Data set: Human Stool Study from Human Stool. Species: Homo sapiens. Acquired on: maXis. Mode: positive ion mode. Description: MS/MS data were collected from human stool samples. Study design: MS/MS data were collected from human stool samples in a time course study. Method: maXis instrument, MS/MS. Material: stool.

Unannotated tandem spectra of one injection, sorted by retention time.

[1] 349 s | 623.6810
|idx|m/z (Th)|rel. int.|
|---|---|---|
|1|102.0638|392|
|2|111.0678|56|
|3|117.0868|59|
|4|124.0751|265|
|5|133.0803|999|
|6|134.0835|50|
|7|144.0706|125|
|8|146.0873|205|
|9|155.0916|156|
|10|166.0819|85|
|11|168.0984|50|
|12|175.0865|63|
|13|177.1040|390|
|14|178.1068|62|
|15|188.0927|57|
|16|221.1275|104|
|17|539.9821|68|
|18|621.9985|413|

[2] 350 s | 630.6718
|idx|m/z (Th)|rel. int.|
|---|---|---|
|1|102.0635|468|
|2|124.0755|261|
|3|133.0803|999|
|4|144.0704|514|
|5|146.0875|233|
|6|155.0912|202|
|7|166.0814|314|
|8|168.0984|207|
|9|177.1038|861|
|10|178.1066|100|
|11|188.0943|160|
|12|210.1050|126|
|13|221.1275|288|
|14|232.1173|107|
|15|265.1503|105|
|16|525.2623|106|
|17|628.6474|186|
|18|628.9867|208|

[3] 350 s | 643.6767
|idx|m/z (Th)|rel. int.|
|---|---|---|
|1|102.0635|191|
|2|124.0761|265|
|3|133.0800|999|
|4|134.0825|99|
|5|144.0702|660|
|6|146.0865|152|
|7|155.0915|99|
|8|166.0819|475|
|9|168.0983|71|
|10|177.1037|727|
|11|178.1080|90|
|12|188.0933|318|
|13|210.1054|135|
|14|221.1278|191|
|15|232.1176|135|
|16|254.1312|97|
|17|349.1667|70|
|18|437.2158|85|

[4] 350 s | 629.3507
|idx|m/z (Th)|rel. int.|
|---|---|---|
|1|102.0636|337|
|2|124.0755|247|
|3|131.0637|92|
|4|133.0802|999|
|5|134.0834|89|
|6|144.0709|464|
|7|146.0862|159|
|8|155.0919|154|
|9|166.0827|343|
|10|168.0999|86|
|11|177.1038|641|
|12|178.1063|100|
|13|188.0935|170|
|14|210.1064|124|
|15|221.1294|266|
|16|375.1805|96|
|17|393.1892|99|
|18|437.2148|115|

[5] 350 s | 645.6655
|idx|m/z (Th)|rel. int.|
|---|---|---|
|1|102.0634|341|
|2|124.0749|305|
|3|133.0800|999|
|4|144.0701|610|
|5|146.0861|177|
|6|155.0921|163|
|7|166.0817|476|
|8|168.0989|118|
|9|177.1039|862|
|10|178.1065|100|
|11|188.0941|261|
|12|210.1048|115|
|13|221.1273|351|
|14|393.1913|122|
|15|437.2123|151|
|16|643.6560|142|
|17|643.9958|138|
|18|645.6646|927|

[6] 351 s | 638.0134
|idx|m/z (Th)|rel. int.|
|---|---|---|
|1|102.0626|463|
|2|111.0682|55|
|3|113.0528|53|
|4|117.0839|77|
|5|124.0741|437|
|6|131.0635|78|
|7|133.0785|999|
|8|144.0691|130|
|9|146.0854|169|
|10|155.0896|186|
|11|159.0953|59|
|12|166.0798|161|
|13|168.0969|84|
|14|174.0636|64|
|15|175.0859|56|
|16|177.1014|527|
|17|188.0917|151|
|18|221.1242|131|

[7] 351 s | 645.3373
|idx|m/z (Th)|rel. int.|
|---|---|---|
|1|102.0626|293|
|2|124.0738|212|
|3|133.0787|999|
|4|134.0823|84|
|5|144.0689|502|
|6|146.0850|243|
|7|155.0899|129|
|8|166.0808|230|
|9|168.0952|89|
|10|175.0857|73|
|11|177.1016|701|
|12|188.0917|123|
|13|190.1074|74|
|14|210.1044|73|
|15|221.1251|172|
|16|265.1456|74|
|17|643.3197|92|
|18|643.6533|149|

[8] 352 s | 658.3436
|idx|m/z (Th)|rel. int.|
|---|---|---|
|1|102.0621|96|
|2|122.0559|86|
|3|124.0728|212|
|4|131.0636|86|
|5|133.0785|999|
|6|134.0812|77|
|7|144.0693|828|
|8|146.0851|127|
|9|166.0805|434|
|10|177.1013|694|
|11|188.0919|238|
|12|210.1023|240|
|13|221.1251|192|
|14|232.1150|169|
|15|243.1017|82|
|16|254.1261|147|
|17|276.1368|76|
|18|613.3068|87|

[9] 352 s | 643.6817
|idx|m/z (Th)|rel. int.|
|---|---|---|
|1|102.0630|256|
|2|117.0849|97|
|3|124.0728|204|
|4|133.0789|999|
|5|134.0827|125|
|6|144.0683|479|
|7|146.0858|148|
|8|155.0886|113|
|9|166.0800|408|
|10|168.0976|78|
|11|175.0824|76|
|12|177.1018|804|
|13|188.0933|152|
|14|190.1086|86|
|15|199.1119|79|
|16|210.1041|93|
|17|221.1250|172|
|18|232.1143|78|

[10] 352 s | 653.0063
|idx|m/z (Th)|rel. int.|
|---|---|---|
|1|102.0624|410|
|2|111.0681|62|
|3|115.0691|70|
|4|124.0747|307|
|5|131.0611|74|
|6|133.0784|999|
|7|134.0816|57|
|8|144.0674|316|
|9|146.0845|193|
|10|155.0897|209|
|11|166.0805|185|
|12|168.0956|69|
|13|175.0866|96|
|14|177.1011|618|
|15|178.1059|53|
|16|188.0923|84|
|17|210.1004|79|
|18|221.1244|148|

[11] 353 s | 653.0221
|idx|m/z (Th)|rel. int.|
|---|---|---|
|1|102.0629|394|
|2|117.0847|67|
|3|124.0732|339|
|4|131.0631|49|
|5|133.0786|999|
|6|134.0812|90|
|7|144.0684|147|
|8|146.0860|169|
|9|155.0898|169|
|10|166.0803|138|
|11|168.0973|54|
|12|175.0850|49|
|13|177.1019|597|
|14|178.1055|48|
|15|188.0908|109|
|16|210.1045|66|
|17|221.1255|129|
|18|232.1151|69|

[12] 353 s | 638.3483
|idx|m/z (Th)|rel. int.|
|---|---|---|
|1|102.0626|592|
|2|124.0732|308|
|3|131.0584|65|
|4|133.0788|999|
|5|134.0827|160|
|6|144.0700|195|
|7|146.0852|351|
|8|155.0901|194|
|9|166.0817|187|
|10|168.0955|98|
|11|177.1031|537|
|12|188.0918|91|
|13|199.1107|61|
|14|221.1239|122|
|15|222.1302|61|
|16|226.0769|68|
|17|232.1166|85|
|18|233.0564|63|

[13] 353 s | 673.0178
|idx|m/z (Th)|rel. int.|
|---|---|---|
|1|102.0625|224|
|2|124.0730|260|
|3|133.0785|999|
|4|134.0810|107|
|5|144.0686|911|
|6|146.0850|161|
|7|155.0910|121|
|8|166.0799|482|
|9|168.0964|133|
|10|177.1016|670|
|11|188.0918|271|
|12|210.1030|277|
|13|221.1237|257|
|14|232.1138|122|
|15|254.1266|96|
|16|265.1494|122|
|17|437.2125|128|
|18|657.3342|104|

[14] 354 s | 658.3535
|idx|m/z (Th)|rel. int.|
|---|---|---|
|1|102.0624|457|
|2|124.0740|240|
|3|133.0785|999|
|4|134.0809|134|
|5|144.0686|535|
|6|146.0857|419|
|7|155.0910|170|
|8|166.0802|440|
|9|177.1023|847|
|10|188.0930|246|
|11|210.1026|145|
|12|221.1248|246|
|13|265.1475|112|
|14|287.1301|107|
|15|349.1641|112|
|16|393.1869|99|
|17|481.2311|100|
|18|639.3390|97|

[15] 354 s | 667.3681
|idx|m/z (Th)|rel. int.|
|---|---|---|
|1|102.0634|396|
|2|117.0859|57|
|3|124.0744|326|
|4|133.0798|999|
|5|134.0837|117|
|6|144.0692|205|
|7|146.0866|161|
|8|155.0910|264|
|9|157.0757|45|
|10|166.0818|154|
|11|168.0987|110|
|12|175.0853|77|
|13|177.1029|554|
|14|188.0934|87|
|15|221.1274|160|
|16|232.1200|58|
|17|254.1323|67|
|18|419.2139|50|

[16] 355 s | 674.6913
|idx|m/z (Th)|rel. int.|
|---|---|---|
|1|102.0635|364|
|2|124.0745|360|
|3|133.0802|999|
|4|134.0833|95|
|5|144.0706|354|
|6|146.0866|302|
|7|155.0928|89|
|8|157.0829|92|
|9|166.0814|379|
|10|168.0993|86|
|11|177.1039|811|
|12|188.0919|248|
|13|210.1066|152|
|14|221.1286|266|
|15|437.2178|81|
|16|481.2333|70|
|17|613.3119|84|
|18|672.9995|147|

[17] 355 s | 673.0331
|idx|m/z (Th)|rel. int.|
|---|---|---|
|1|102.0629|403|
|2|124.0755|280|
|3|133.0797|999|
|4|134.0839|149|
|5|144.0699|410|
|6|146.0869|260|
|7|166.0811|613|
|8|168.0999|131|
|9|175.0835|213|
|10|177.1031|831|
|11|178.1060|110|
|12|188.0944|308|
|13|190.1098|102|
|14|199.1118|139|
|15|210.1054|131|
|16|221.1267|180|
|17|232.1169|132|
|18|525.2580|116|

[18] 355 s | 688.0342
|idx|m/z (Th)|rel. int.|
|---|---|---|
|1|102.0627|177|
|2|124.0757|205|
|3|133.0797|999|
|4|134.0823|91|
|5|144.0700|479|
|6|146.0887|240|
|7|166.0826|413|
|8|168.0986|87|
|9|177.1033|616|
|10|178.1039|92|
|11|188.0930|310|
|12|210.1083|196|
|13|221.1263|193|
|14|232.1199|123|
|15|254.1294|199|
|16|305.1435|87|
|17|393.1907|86|
|18|437.2154|89|

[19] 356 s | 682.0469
|idx|m/z (Th)|rel. int.|
|---|---|---|
|1|102.0642|381|
|2|117.0882|71|
|3|124.0750|201|
|4|131.0646|73|
|5|133.0803|999|
|6|134.0856|124|
|7|144.0702|122|
|8|146.0871|170|
|9|155.0923|202|
|10|166.0822|168|
|11|168.1011|80|
|12|175.0871|97|
|13|177.1050|521|
|14|178.1080|64|
|15|188.0952|105|
|16|199.1165|63|
|17|221.1267|166|
|18|232.1197|59|

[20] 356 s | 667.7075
|idx|m/z (Th)|rel. int.|
|---|---|---|
|1|102.0638|354|
|2|124.0750|310|
|3|131.0607|126|
|4|133.0812|999|
|5|144.0721|243|
|6|146.0885|164|
|7|155.0944|264|
|8|166.0823|298|
|9|168.0995|146|
|10|175.0915|109|
|11|177.1047|497|
|12|178.1014|93|
|13|188.0935|85|
|14|190.1123|140|
|15|199.1148|123|
|16|221.1260|103|
|17|233.0735|86|
|18|253.0986|92|

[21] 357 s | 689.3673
|idx|m/z (Th)|rel. int.|
|---|---|---|
|1|102.0649|256|
|2|124.0745|296|
|3|133.0802|999|
|4|134.0815|140|
|5|143.0560|122|
|6|144.0706|500|
|7|146.0868|174|
|8|155.0906|222|
|9|166.0825|619|
|10|177.1034|842|
|11|188.0946|183|
|12|210.1087|193|
|13|232.1217|111|
|14|265.1523|126|
|15|393.1949|123|
|16|419.2051|107|
|17|687.6777|148|
|18|689.3583|899|

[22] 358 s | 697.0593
|idx|m/z (Th)|rel. int.|
|---|---|---|
|1|102.0642|423|
|2|111.0732|91|
|3|124.0751|431|
|4|131.0656|93|
|5|133.0814|999|
|6|134.0846|165|
|7|144.0711|143|
|8|146.0886|303|
|9|155.0918|194|
|10|166.0855|162|
|11|168.0976|75|
|12|177.1056|627|
|13|178.1083|78|
|14|188.1007|115|
|15|199.1157|83|
|16|221.1309|267|
|17|283.1147|79|
|18|695.3774|75|

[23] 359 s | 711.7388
|idx|m/z (Th)|rel. int.|
|---|---|---|
|1|102.0641|213|
|2|122.0618|139|
|3|124.0754|352|
|4|133.0824|999|
|5|134.0850|171|
|6|146.0872|146|
|7|155.0946|199|
|8|166.0844|185|
|9|167.0869|154|
|10|168.1022|138|
|11|177.1061|841|
|12|178.1069|190|
|13|188.0984|110|
|14|190.1158|141|
|15|221.1301|239|
|16|256.1310|115|
|17|278.0573|118|
|18|415.2217|158|

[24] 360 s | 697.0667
|idx|m/z (Th)|rel. int.|
|---|---|---|
|1|102.0668|191|
|2|124.0797|423|
|3|133.0845|999|
|4|142.0895|179|
|5|146.0878|195|
|6|160.9950|202|
|7|177.1076|735|
|8|221.1324|383|
|9|229.1483|257|
|10|245.1895|200|
|11|277.0876|193|
|12|279.1103|181|
|13|291.0663|179|
|14|315.1158|225|
|15|395.1021|179|
|16|450.0811|179|
|17|500.7052|184|
|18|528.1558|179|

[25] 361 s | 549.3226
|idx|m/z (Th)|rel. int.|
|---|---|---|
|1|102.0658|341|
|2|124.0783|232|
|3|131.0667|124|
|4|133.0829|367|
|5|146.0909|135|
|6|147.0345|96|
|7|168.1062|146|
|8|177.1086|386|
|9|188.0989|149|
|10|221.1349|114|
|11|284.1286|91|
|12|299.1713|574|
|13|300.1757|999|
|14|301.1797|376|
|15|424.2495|402|
|16|425.2592|375|
|17|426.2625|158|
|18|481.2522|87|

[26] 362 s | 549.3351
|idx|m/z (Th)|rel. int.|
|---|---|---|
|1|102.0675|47|
|2|133.0853|91|
|3|144.0739|36|
|4|146.0892|34|
|5|166.0865|28|
|6|174.0696|21|
|7|177.1087|38|
|8|285.1513|22|
|9|299.1708|433|
|10|300.1783|999|
|11|301.1835|308|
|12|302.1862|37|
|13|424.2540|184|
|14|425.2598|187|
|15|426.2671|115|
|16|427.2685|31|
|17|481.2500|21|
|18|549.3350|328|

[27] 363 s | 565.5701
|idx|m/z (Th)|rel. int.|
|---|---|---|
|1|102.0653|649|
|2|124.0799|639|
|3|133.0841|999|
|4|134.0847|216|
|5|144.0762|526|
|6|146.0938|719|
|7|155.1001|209|
|8|157.0858|221|
|9|166.0872|432|
|10|177.1110|819|
|11|178.1184|303|
|12|188.1003|339|
|13|210.1065|223|
|14|243.1269|234|
|15|254.1323|278|
|16|419.2148|209|
|17|481.2623|250|
|18|525.2809|303|

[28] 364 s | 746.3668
|idx|m/z (Th)|rel. int.|
|---|---|---|
|1|97.0662|115|
|2|102.0643|196|
|3|136.0739|152|
|4|157.0648|120|
|5|180.0957|121|
|6|195.0826|113|
|7|275.1715|330|
|8|288.0946|155|
|9|293.1830|175|
|10|357.0849|120|
|11|410.1921|121|
|12|412.1722|176|
|13|454.1869|165|
|14|558.0078|150|
|15|592.2483|115|
|16|744.3442|115|
|17|744.3896|170|
|18|746.3672|999|

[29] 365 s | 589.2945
|idx|m/z (Th)|rel. int.|
|---|---|---|
|1|102.0665|136|
|2|133.0858|295|
|3|144.0733|133|
|4|166.0872|169|
|5|177.1105|284|
|6|199.1235|149|
|7|201.1175|139|
|8|221.1322|129|
|9|297.1218|248|
|10|298.1226|125|
|11|299.1315|218|
|12|333.1833|145|
|13|391.1770|153|
|14|406.1985|201|
|15|421.2309|143|
|16|464.2107|999|
|17|465.2157|449|
|18|466.2304|348|

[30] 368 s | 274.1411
|idx|m/z (Th)|rel. int.|
|---|---|---|
|1|107.0726|159|
|2|122.0991|240|
|3|133.0622|190|
|4|136.0740|178|
|5|140.0078|161|
|6|142.9584|161|
|7|143.0511|242|
|8|147.0452|180|
|9|150.0912|642|
|10|151.0945|190|
|11|152.9481|200|
|12|153.0176|182|
|13|154.0185|186|
|14|188.9666|216|
|15|189.0526|999|
|16|190.0573|157|
|17|199.0864|220|
|18|255.0816|182|

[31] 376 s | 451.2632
|idx|m/z (Th)|rel. int.|
|---|---|---|
|1|97.0296|135|
|2|133.9922|146|
|3|166.0467|164|
|4|225.1185|142|
|5|255.0629|150|
|6|269.0906|139|
|7|294.6961|139|
|8|307.1772|156|
|9|313.1538|140|
|10|315.0914|150|
|11|324.1030|142|
|12|339.1862|158|
|13|341.2307|231|
|14|345.1575|144|
|15|349.2322|322|
|16|359.2495|150|
|17|402.8696|136|
|18|451.2657|999|

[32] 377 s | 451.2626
|idx|m/z (Th)|rel. int.|
|---|---|---|
|1|113.0632|132|
|2|150.0567|145|
|3|162.1433|134|
|4|163.0786|173|
|5|177.0712|138|
|6|181.0514|158|
|7|196.0873|149|
|8|213.1262|144|
|9|218.0997|147|
|10|245.1297|131|
|11|271.1981|184|
|12|285.0948|136|
|13|314.1499|131|
|14|329.0636|134|
|15|349.2361|464|
|16|392.2395|136|
|17|406.2985|191|
|18|451.2628|999|

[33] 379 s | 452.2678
|idx|m/z (Th)|rel. int.|
|---|---|---|
|1|105.0685|291|
|2|110.0737|280|
|3|175.1511|299|
|4|234.0909|276|
|5|270.0776|288|
|6|282.9912|295|
|7|299.0459|276|
|8|309.1324|333|
|9|312.0821|276|
|10|318.2788|322|
|11|323.2208|307|
|12|349.2310|322|
|13|391.2923|284|
|14|392.2546|295|
|15|406.3058|999|
|16|407.3077|462|
|17|413.0231|284|
|18|452.2696|326|

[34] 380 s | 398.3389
|idx|m/z (Th)|rel. int.|
|---|---|---|
|1|93.0709|31|
|2|95.0565|39|
|3|98.0962|65|
|4|134.0797|34|
|5|140.0768|33|
|6|140.9982|41|
|7|146.0824|36|
|8|223.0716|38|
|9|232.0851|31|
|10|232.1094|47|
|11|252.0879|31|
|12|271.1700|34|
|13|272.0021|34|
|14|313.2036|37|
|15|351.0920|32|
|16|396.3295|102|
|17|396.7773|37|
|18|398.3409|999|

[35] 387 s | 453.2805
|idx|m/z (Th)|rel. int.|
|---|---|---|
|1|110.0719|151|
|2|177.0587|109|
|3|180.1001|107|
|4|299.0535|93|
|5|301.0988|89|
|6|305.9957|93|
|7|349.2373|163|
|8|349.9166|91|
|9|359.0481|90|
|10|384.0957|88|
|11|393.2584|150|
|12|394.2665|103|
|13|395.0929|89|
|14|398.6846|96|
|15|401.1372|103|
|16|423.7865|92|
|17|451.2641|208|
|18|453.2806|999|

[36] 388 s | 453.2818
|idx|m/z (Th)|rel. int.|
|---|---|---|
|1|110.0715|61|
|2|122.0667|61|
|3|159.1164|66|
|4|160.0551|60|
|5|229.1999|61|
|6|250.8971|60|
|7|262.1165|61|
|8|296.1846|70|
|9|325.2532|91|
|10|341.2322|62|
|11|351.2526|184|
|12|375.2576|95|
|13|391.2957|75|
|14|393.2626|252|
|15|393.3293|80|
|16|395.2775|86|
|17|451.2697|198|
|18|453.2815|999|

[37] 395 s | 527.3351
|idx|m/z (Th)|rel. int.|
|---|---|---|
|1|107.0896|70|
|2|130.1078|62|
|3|145.9270|61|
|4|166.0897|95|
|5|177.0645|70|
|6|240.1070|64|
|7|269.1162|68|
|8|271.2334|73|
|9|291.2174|83|
|10|300.1347|70|
|11|302.1561|72|
|12|329.2930|71|
|13|378.1091|74|
|14|388.1708|88|
|15|410.0253|64|
|16|416.2001|62|
|17|496.3174|64|
|18|527.3329|999|

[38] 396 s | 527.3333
|idx|m/z (Th)|rel. int.|
|---|---|---|
|1|177.0537|114|
|2|183.1301|114|
|3|189.0902|167|
|4|281.1263|128|
|5|281.2254|115|
|6|294.1714|134|
|7|326.2588|108|
|8|363.1242|128|
|9|396.6557|120|
|10|409.0352|178|
|11|409.6907|125|
|12|453.1522|109|
|13|465.2962|137|
|14|473.3067|119|
|15|485.7806|119|
|16|486.2232|111|
|17|504.2573|119|
|18|527.3354|999|

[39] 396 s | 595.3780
|idx|m/z (Th)|rel. int.|
|---|---|---|
|1|110.0709|156|
|2|122.0733|114|
|3|124.0424|114|
|4|124.0844|184|
|5|129.1006|111|
|6|136.0740|123|
|7|149.0816|150|
|8|152.0601|111|
|9|161.1324|302|
|10|167.1010|147|
|11|180.1137|138|
|12|271.2065|159|
|13|283.1206|231|
|14|289.2173|999|
|15|299.1325|136|
|16|318.9433|113|
|17|433.3298|351|
|18|470.2688|125|

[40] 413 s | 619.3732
|idx|m/z (Th)|rel. int.|
|---|---|---|
|1|127.0446|315|
|2|204.9713|258|
|3|247.9274|310|
|4|267.9358|283|
|5|268.9850|448|
|6|325.1144|293|
|7|331.9557|256|
|8|351.9602|312|
|9|393.9803|426|
|10|413.9653|261|
|11|415.9750|342|
|12|475.9928|290|
|13|477.9909|428|
|14|540.0018|999|
|15|558.0179|512|
|16|601.3720|271|
|17|617.3709|537|
|18|619.3795|701|

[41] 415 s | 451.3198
|idx|m/z (Th)|rel. int.|
|---|---|---|
|1|108.0481|378|
|2|124.0845|323|
|3|141.0600|459|
|4|159.1124|323|
|5|161.1307|378|
|6|180.1123|315|
|7|195.1486|353|
|8|197.1376|319|
|9|213.1667|408|
|10|241.2038|476|
|11|242.1989|340|
|12|271.2065|340|
|13|295.1864|383|
|14|309.2551|523|
|15|313.2021|523|
|16|385.2639|315|
|17|406.3020|374|
|18|449.2542|999|

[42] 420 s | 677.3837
|idx|m/z (Th)|rel. int.|
|---|---|---|
|1|122.0698|469|
|2|123.0751|358|
|3|124.0844|873|
|4|144.0739|381|
|5|146.0923|260|
|6|149.0793|289|
|7|155.0462|216|
|8|167.0910|556|
|9|177.1060|512|
|10|180.1006|547|
|11|181.0997|296|
|12|253.1083|301|
|13|262.1247|234|
|14|283.1161|319|
|15|299.2425|255|
|16|387.1162|209|
|17|617.1401|225|
|18|677.3895|999|

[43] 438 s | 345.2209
|idx|m/z (Th)|rel. int.|
|---|---|---|
|1|146.0640|177|
|2|147.0574|123|
|3|147.1096|91|
|4|162.0612|94|
|5|170.0583|98|
|6|182.0950|102|
|7|185.0722|90|
|8|199.0715|111|
|9|206.0734|113|
|10|215.0593|137|
|11|219.0797|150|
|12|240.2327|424|
|13|252.1449|83|
|14|284.2006|195|
|15|285.1979|999|
|16|286.2018|138|
|17|299.2151|98|
|18|345.2209|154|

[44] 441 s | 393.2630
|idx|m/z (Th)|rel. int.|
|---|---|---|
|1|91.0558|106|
|2|95.0872|106|
|3|133.1046|117|
|4|154.1046|110|
|5|174.1283|155|
|6|220.1057|112|
|7|252.1280|120|
|8|264.2418|110|
|9|280.1821|122|
|10|285.2187|118|
|11|323.1373|110|
|12|329.8357|109|
|13|331.1076|110|
|14|333.2490|133|
|15|359.1711|117|
|16|374.2671|109|
|17|375.2830|150|
|18|393.2592|999|

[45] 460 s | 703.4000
|idx|m/z (Th)|rel. int.|
|---|---|---|
|1|113.0593|133|
|2|181.0484|146|
|3|182.0833|133|
|4|206.0711|144|
|5|279.1340|999|
|6|280.1330|244|
|7|281.1349|191|
|8|286.1403|133|
|9|308.1230|193|
|10|399.1454|135|
|11|419.2309|160|
|12|430.3456|222|
|13|446.2513|127|
|14|497.6634|169|
|15|562.1234|140|
|16|599.0900|131|
|17|630.6973|131|
|18|656.4718|184|

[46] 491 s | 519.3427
|idx|m/z (Th)|rel. int.|
|---|---|---|
|1|95.0615|80|
|2|103.0369|56|
|3|135.1136|50|
|4|141.0248|43|
|5|141.0671|999|
|6|142.0711|76|
|7|196.0524|50|
|8|249.0778|45|
|9|296.2663|59|
|10|341.2342|44|
|11|359.2627|48|
|12|417.3100|177|
|13|418.3150|78|
|14|423.0761|57|
|15|432.7181|47|
|16|459.3193|81|
|17|517.3491|93|
|18|519.3423|874|

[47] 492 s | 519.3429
|idx|m/z (Th)|rel. int.|
|---|---|---|
|1|95.9020|64|
|2|120.0573|61|
|3|141.0668|999|
|4|142.0691|81|
|5|196.1168|55|
|6|288.0853|60|
|7|304.2992|59|
|8|323.2353|60|
|9|355.2182|55|
|10|417.3138|154|
|11|418.3172|121|
|12|441.2993|71|
|13|459.3225|108|
|14|460.3242|185|
|15|461.2134|55|
|16|517.3513|98|
|17|517.3834|183|
|18|519.3434|718|

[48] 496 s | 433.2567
|idx|m/z (Th)|rel. int.|
|---|---|---|
|1|107.0859|368|
|2|119.0872|999|
|3|120.0914|304|
|4|123.0838|189|
|5|133.0978|198|
|6|135.0824|541|
|7|145.1054|246|
|8|159.1127|249|
|9|316.0667|196|
|10|331.2220|290|
|11|335.1821|210|
|12|336.2877|260|
|13|349.2080|184|
|14|357.2350|251|
|15|375.2502|198|
|16|376.2666|191|
|17|395.2976|223|
|18|433.2558|886|

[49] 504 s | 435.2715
|idx|m/z (Th)|rel. int.|
|---|---|---|
|1|147.1191|51|
|2|215.1770|49|
|3|295.1509|63|
|4|296.1565|59|
|5|303.1179|53|
|6|331.2243|53|
|7|333.2394|242|
|8|357.2417|110|
|9|357.2810|113|
|10|358.2797|85|
|11|375.2459|142|
|12|376.2545|62|
|13|395.2234|97|
|14|413.2412|49|
|15|431.2524|146|
|16|432.2468|61|
|17|433.2584|62|
|18|435.2708|999|

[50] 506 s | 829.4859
|idx|m/z (Th)|rel. int.|
|---|---|---|
|1|119.0865|20|
|2|190.9812|15|
|3|243.2119|15|
|4|299.2612|54|
|5|303.1252|35|
|6|357.2803|37|
|7|402.6966|15|
|8|415.2755|17|
|9|421.1199|14|
|10|435.2676|17|
|11|437.1935|999|
|12|438.1958|310|
|13|439.2019|119|
|14|439.4676|15|
|15|439.7510|16|
|16|440.2029|18|
|17|453.1497|21|
|18|590.5688|14|

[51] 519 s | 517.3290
|idx|m/z (Th)|rel. int.|
|---|---|---|
|1|91.0573|92|
|2|121.0409|289|
|3|137.0607|169|
|4|139.0506|999|
|5|153.0227|93|
|6|154.9441|88|
|7|184.0726|532|
|8|233.0562|93|
|9|242.1497|126|
|10|280.2774|110|
|11|323.2303|113|
|12|325.1593|112|
|13|415.2945|113|
|14|449.2543|120|
|15|457.3034|101|
|16|499.3282|184|
|17|515.3993|109|
|18|517.3359|769|

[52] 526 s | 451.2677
|idx|m/z (Th)|rel. int.|
|---|---|---|
|1|122.0361|176|
|2|125.0188|356|
|3|126.0229|163|
|4|135.1129|203|
|5|137.0470|163|
|6|139.0368|171|
|7|163.1470|176|
|8|175.1476|221|
|9|182.0543|475|
|10|195.0640|470|
|11|196.0750|219|
|12|223.0911|214|
|13|259.9958|161|
|14|295.1535|185|
|15|321.1630|377|
|16|363.1762|999|
|17|364.1810|233|
|18|434.2740|183|

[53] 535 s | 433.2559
|idx|m/z (Th)|rel. int.|
|---|---|---|
|1|91.0554|162|
|2|123.0925|172|
|3|129.0579|164|
|4|147.0867|192|
|5|163.0772|177|
|6|165.0936|244|
|7|174.9759|169|
|8|177.0907|354|
|9|222.1059|172|
|10|241.1950|172|
|11|273.0502|187|
|12|279.2137|177|
|13|289.2136|329|
|14|295.2101|169|
|15|329.2079|197|
|16|331.2214|326|
|17|394.2979|162|
|18|433.2553|999|

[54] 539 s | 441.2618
|idx|m/z (Th)|rel. int.|
|---|---|---|
|1|98.9855|275|
|2|118.0531|56|
|3|135.1193|86|
|4|142.0488|54|
|5|155.0107|999|
|6|155.0580|53|
|7|156.0157|64|
|8|163.1529|81|
|9|165.0880|76|
|10|171.1191|54|
|11|173.0181|70|
|12|175.1521|56|
|13|176.0820|62|
|14|181.8603|55|
|15|184.0731|57|
|16|189.1610|114|
|17|283.0464|54|
|18|299.2588|111|

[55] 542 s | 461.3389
|idx|m/z (Th)|rel. int.|
|---|---|---|
|1|104.9346|68|
|2|116.0145|65|
|3|141.0658|752|
|4|144.0529|67|
|5|149.0987|183|
|6|162.0255|76|
|7|165.0910|219|
|8|166.0963|68|
|9|176.9929|120|
|10|187.1507|72|
|11|191.1379|75|
|12|196.0636|93|
|13|206.1225|67|
|14|289.2128|69|
|15|341.2452|73|
|16|346.2463|115|
|17|371.2109|76|
|18|461.3370|999|

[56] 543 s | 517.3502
|idx|m/z (Th)|rel. int.|
|---|---|---|
|1|104.1080|135|
|2|120.0462|65|
|3|124.9952|97|
|4|136.0672|89|
|5|137.0453|999|
|6|138.0533|88|
|7|184.0731|879|
|8|199.1540|87|
|9|258.1007|76|
|10|337.2767|86|
|11|341.2416|91|
|12|377.1013|69|
|13|425.8281|67|
|14|426.2507|77|
|15|502.3270|108|
|16|515.3326|76|
|17|515.3580|84|
|18|517.3502|266|

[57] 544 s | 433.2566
|idx|m/z (Th)|rel. int.|
|---|---|---|
|1|93.0771|113|
|2|95.0925|138|
|3|98.9902|112|
|4|135.1153|192|
|5|147.0891|109|
|6|165.0895|169|
|7|195.0629|122|
|8|257.1322|113|
|9|261.1287|115|
|10|267.1764|110|
|11|271.2004|128|
|12|282.1676|105|
|13|289.2095|159|
|14|331.2194|144|
|15|373.2338|129|
|16|392.2821|124|
|17|415.3168|144|
|18|433.2563|999|

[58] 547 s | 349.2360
|idx|m/z (Th)|rel. int.|
|---|---|---|
|1|109.1058|133|
|2|111.0231|126|
|3|131.0914|102|
|4|151.0928|125|
|5|163.1102|213|
|6|165.9658|102|
|7|168.0957|123|
|8|170.0728|98|
|9|181.1185|123|
|10|192.0816|128|
|11|206.1258|120|
|12|218.0249|107|
|13|218.1423|113|
|14|247.1677|113|
|15|261.1190|100|
|16|305.1805|108|
|17|347.3308|116|
|18|349.2350|999|

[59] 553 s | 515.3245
|idx|m/z (Th)|rel. int.|
|---|---|---|
|1|103.0449|80|
|2|104.1064|64|
|3|119.0476|59|
|4|133.1001|57|
|5|137.0466|999|
|6|138.0483|59|
|7|138.0850|70|
|8|143.0836|66|
|9|149.1138|59|
|10|194.1301|51|
|11|210.9742|60|
|12|237.0547|68|
|13|321.1577|59|
|14|406.2267|52|
|15|459.2476|103|
|16|460.2494|63|
|17|513.3553|56|
|18|515.3214|224|

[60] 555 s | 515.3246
|idx|m/z (Th)|rel. int.|
|---|---|---|
|1|110.0360|55|
|2|113.0619|53|
|3|137.0461|999|
|4|138.0503|145|
|5|139.0511|61|
|6|146.9818|55|
|7|159.0146|46|
|8|163.8320|60|
|9|176.9350|46|
|10|177.1260|48|
|11|232.1439|47|
|12|286.1080|47|
|13|323.1306|73|
|14|352.3147|61|
|15|459.2368|136|
|16|495.2953|67|
|17|513.3057|46|
|18|515.3257|142|
